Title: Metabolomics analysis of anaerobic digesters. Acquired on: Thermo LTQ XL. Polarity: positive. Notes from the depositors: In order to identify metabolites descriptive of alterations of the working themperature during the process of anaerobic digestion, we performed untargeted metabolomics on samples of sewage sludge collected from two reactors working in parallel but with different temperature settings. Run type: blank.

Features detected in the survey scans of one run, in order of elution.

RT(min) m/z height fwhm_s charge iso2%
14.54 212.087 9.6e3 32 - -
14.55 202.056 1.3e4 41 - -
14.55 290.513 1.2e4 12 - -
14.55 356.940 9.6e3 16 - -
14.57 200.019 5.8e4 24 - -
14.57 524.305 1.6e4 40 - -
14.57 139.990 1.5e4 38 - -
14.58 414.321 1.6e4 38 - -
14.58 105.042 8.7e3 8 - -
14.60 146.099 1.6e4 39 - -
14.60 200.105 1.4e4 55 - -
14.60 158.981 1.1e4 40 - -
14.61 158.985 2.8e4 4 - -
14.61 104.107 2.2e4 11 - -
14.61 222.005 1.9e4 15 - -
14.61 330.336 1.2e4 76 - -
14.61 306.264 1.0e4 16 - -
14.61 167.110 1.0e4 12 - -
14.61 98.965 1.0e4 27 - -
14.63 164.140 1.7e4 27 - -
14.63 321.131 1.3e4 15 - -
14.63 199.982 1.2e4 22 - -
14.63 200.063 1.1e4 23 - -
14.63 391.284 9.7e3 9 - -
14.64 256.958 9.3e3 5 - -
14.64 72.879 7.7e3 11 - -
14.64 277.104 7.5e3 4 - -
14.64 168.123 6.7e3 14 - -
14.65 165.109 3.1e5 13 1 -
14.65 474.974 3.3e4 31 - -
14.65 185.021 1.7e4 41 - -
14.65 199.941 1.4e4 72 - -
14.65 159.015 1.2e4 8 - -
14.65 157.997 1.1e4 18 - -
14.67 256.949 2.8e4 12 - -
14.67 228.494 1.7e4 39 - -
14.67 364.091 1.7e4 33 - -
14.67 547.403 1.0e4 5 - -
14.67 163.133 9.4e3 6 - -
14.68 98.975 3.3e4 9 - -
14.68 158.986 2.7e4 19 - -
14.68 208.557 2.2e4 14 - -
14.68 90.525 2.1e4 10 - -
14.68 419.277 1.1e4 12 - -
14.68 302.305 8.6e3 12 - -
14.70 277.477 3.5e4 8 - -
14.70 198.950 3.1e4 42 - -
14.70 282.013 1.9e4 25 - -
14.70 153.090 1.4e4 30 - -
14.70 215.931 9.6e3 5 - -
14.70 186.043 6.8e3 8 - -
14.71 219.037 3.5e4 59 - -
14.71 237.979 3.2e4 75 - -
14.71 256.954 1.7e4 5 - -
14.71 223.010 1.7e4 8 - -
14.71 158.010 1.1e4 8 - -
14.71 376.023 1.0e4 8 - -
14.71 243.287 9.5e3 10 - -
14.73 77.071 2.5e4 18 - -
14.73 256.946 1.9e4 25 - -
14.73 139.988 1.4e4 20 - -
14.73 290.512 1.0e4 7 - -
14.74 241.049 7.7e4 54 - -
14.74 512.930 2.0e4 24 - -
14.74 162.989 1.2e4 38 - -
14.74 356.940 1.2e4 24 - -
14.74 251.044 1.0e4 11 - -
14.74 463.302 8.2e3 9 - -
14.76 354.941 1.4e5 110 - -
14.76 204.016 7.6e4 73 - -
14.76 218.996 5.2e4 36 - -
14.76 307.488 3.2e4 19 - -
14.76 240.999 3.2e4 39 - -
14.76 572.942 1.9e4 37 - -
14.76 197.955 1.8e4 21 - -
14.76 301.984 1.8e4 15 - -
14.76 260.957 1.7e4 37 - -
14.76 370.295 1.3e4 17 - -
14.76 455.980 9.9e3 13 - -
14.76 172.907 9.4e3 6 - -
14.77 356.472 2.8e4 34 - -
14.77 365.970 1.9e4 21 - -
14.77 80.993 1.5e4 12 - -
14.77 452.918 1.2e4 20 - -
14.77 279.039 9.4e3 8 - -
14.77 473.991 9.2e3 22 - -
14.79 256.973 1.2e5 155 - -
14.79 164.106 6.5e4 10 - -
14.79 200.018 5.6e4 12 - -
14.79 164.171 2.0e4 169 - -
14.79 164.049 1.9e4 168 - -
14.79 90.526 1.9e4 10 - -
14.79 219.012 1.4e4 9 - -
14.79 159.989 8.0e3 7 - -
14.80 220.021 4.3e4 77 - -
14.80 141.005 2.9e4 44 - -
14.80 146.094 2.2e4 17 - -
14.80 200.035 1.5e4 26 - -
14.80 80.993 1.2e4 17 - -
14.80 59.073 9.5e3 26 - -
14.82 139.993 8.4e3 9 - -
14.83 202.019 3.6e4 25 - -
14.83 330.897 2.0e4 27 - -
14.83 232.929 1.6e4 17 - -
14.83 298.492 1.5e4 8 - -
14.83 192.052 1.5e4 12 - -
14.83 194.632 1.1e4 90 - -
14.83 228.001 9.5e3 8 - -
14.83 72.879 8.5e3 8 - -
14.85 217.049 6.7e4 78 - -
14.85 377.007 5.2e4 64 - -
14.85 355.945 1.5e4 55 - -
14.85 299.987 1.1e4 17 - -
14.85 219.498 1.0e4 8 - -
14.85 358.367 8.6e3 10 - -
14.85 200.004 8.1e3 7 - -
14.86 241.529 3.4e4 5 - -
14.86 298.994 2.7e4 47 - -
14.86 208.013 1.3e4 4 - -
14.86 258.971 1.1e4 27 - -
14.88 166.114 2.0e4 12 - -
14.89 200.027 6.2e4 19 - -
14.89 274.274 1.5e4 22 - -
14.91 262.042 2.1e4 7 - -
14.91 320.978 1.6e4 66 - -
14.91 168.123 1.6e4 11 - -
14.91 164.122 1.4e4 19 - -
14.91 590.425 1.4e4 46 - -
14.91 301.008 1.3e4 6 - -
14.91 376.023 9.4e3 12 - -
14.91 60.045 8.0e3 7 - -
14.92 256.964 3.0e5 62 - -
14.92 200.027 5.9e4 41 - -
14.92 201.020 1.5e4 29 - -
14.92 286.483 1.0e4 16 - -
14.94 165.109 2.5e5 4 - -
14.94 81.520 2.7e4 23 - -
14.94 480.280 1.7e4 82 - -
14.94 158.001 1.1e4 22 - -
14.94 166.116 8.0e3 23 - -
14.94 114.892 7.1e3 8 - -
14.95 419.278 7.7e3 4 - -
14.95 302.306 7.6e3 7 - -
14.96 260.044 2.1e5 88 1 -
14.96 414.953 7.9e4 67 - -
14.96 474.975 4.0e4 25 - -
14.96 182.031 3.8e4 58 - -
14.96 102.034 1.9e4 26 - -
14.96 167.110 9.9e3 11 - -
14.96 124.087 7.9e3 11 - -
14.98 98.975 4.5e4 5 - -
14.98 358.012 3.1e4 52 - -
14.98 200.015 2.6e4 9 - -
14.98 191.022 2.1e4 29 - -
14.98 222.026 1.5e4 37 - -
14.98 200.010 1.5e4 14 - -
14.98 503.378 1.3e4 12 - -
14.98 72.879 8.1e3 8 - -
15.01 201.026 2.9e5 65 - -
15.01 316.001 8.0e4 75 1 -
15.01 117.113 2.9e4 6 - -
15.01 158.987 1.6e4 5 - -
15.01 86.517 1.6e4 34 - -
15.01 320.523 1.5e4 33 - -
15.01 143.994 1.4e4 38 - -
15.01 240.016 6.9e3 8 - -
15.02 213.934 2.2e4 19 - -
15.02 411.321 7.2e3 5 - -
15.04 98.975 3.6e4 12 - -
15.04 223.010 1.6e4 32 - -
15.04 130.058 7.1e3 8 - -
15.05 158.985 2.3e4 14 - -
15.05 193.143 1.0e4 30 - -
15.05 114.091 9.3e3 13 - -
15.07 158.988 1.4e4 7 - -
15.08 257.968 1.7e4 48 - -
15.08 326.067 1.4e4 51 - -
15.10 256.956 1.5e4 16 - -
15.11 200.042 2.1e4 11 - -
15.11 192.544 8.7e3 8 - -
15.11 59.053 7.7e3 21 - -
15.13 202.027 2.9e4 63 - -
15.13 197.955 1.4e4 13 - -
15.13 301.008 9.7e3 7 - -
15.14 325.072 1.8e4 8 - -
15.14 164.080 1.7e4 19 - -
15.14 157.997 1.1e4 10 - -
15.14 228.002 1.0e4 12 - -
15.14 220.038 8.5e3 5 - -
15.14 415.957 7.7e3 25 - -
15.16 165.109 2.7e5 4 - -
15.16 166.106 1.8e5 56 1 -
15.16 101.071 5.5e4 40 - -
15.16 338.968 3.3e4 13 - -
15.16 107.031 1.7e4 57 - -
15.16 164.140 1.4e4 17 - -
15.16 198.483 1.3e4 34 - -
15.16 277.104 1.2e4 12 - -
15.16 201.020 1.2e4 45 - -
15.16 330.336 1.1e4 13 - -
